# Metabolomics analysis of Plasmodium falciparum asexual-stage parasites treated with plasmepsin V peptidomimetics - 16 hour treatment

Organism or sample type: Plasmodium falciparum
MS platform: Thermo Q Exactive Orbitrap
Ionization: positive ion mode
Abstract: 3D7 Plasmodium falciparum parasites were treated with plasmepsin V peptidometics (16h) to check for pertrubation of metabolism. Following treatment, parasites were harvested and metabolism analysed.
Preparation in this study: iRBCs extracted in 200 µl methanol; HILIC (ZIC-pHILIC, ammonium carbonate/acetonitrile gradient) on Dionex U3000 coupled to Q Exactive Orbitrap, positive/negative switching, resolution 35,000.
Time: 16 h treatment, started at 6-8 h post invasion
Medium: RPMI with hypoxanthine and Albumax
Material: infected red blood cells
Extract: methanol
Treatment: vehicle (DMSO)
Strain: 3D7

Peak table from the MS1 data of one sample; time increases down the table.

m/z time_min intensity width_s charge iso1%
223.096 7.08 2.0e5 102 - -
789.818 7.08 1.1e5 135 - -
769.810 7.08 7.8e4 100 - -
276.195 7.08 7.5e4 89 - -
239.127 7.08 3.6e4 36 - -
241.154 7.12 4.7e4 73 - -
128.943 7.15 3.5e4 23 - -
685.828 7.17 8.3e4 115 - -
329.004 7.25 5.5e4 86 - -
310.243 7.31 3.4e4 22 - -
279.158 7.36 1.5e5 118 1 20
383.217 7.36 1.0e5 63 - -
130.966 7.36 7.0e4 7 - -
199.169 7.36 4.5e4 20 - -
257.149 7.36 4.0e4 52 - -
231.185 7.44 4.9e4 58 - -
163.133 7.44 4.3e4 52 - -
152.128 7.46 4.1e4 20 - -
207.124 7.49 5.5e4 61 - -
234.133 7.51 2.4e5 75 - -
114.091 7.51 1.5e5 21 - -
400.243 7.51 1.4e5 67 - -
193.143 7.51 6.1e4 24 - -
212.149 7.51 6.1e4 7 - -
138.091 7.51 5.3e4 8 - -
300.201 7.51 4.4e4 21 - -
142.122 7.51 4.0e4 8 - -
424.341 7.51 3.7e4 25 - -
183.101 7.51 3.6e4 8 - -
230.139 7.51 3.5e4 47 - -
185.117 7.51 3.4e4 20 - -
239.138 7.53 2.3e5 6 - -
546.353 7.53 1.5e5 7 - -
192.138 7.53 1.5e5 81 - -
405.199 7.53 1.3e5 59 - -
522.355 7.53 1.1e5 7 - -
143.118 7.53 1.1e5 6 - -
261.120 7.53 9.8e4 6 - -
239.089 7.53 9.1e4 29 - -
655.274 7.53 8.8e4 4 - -
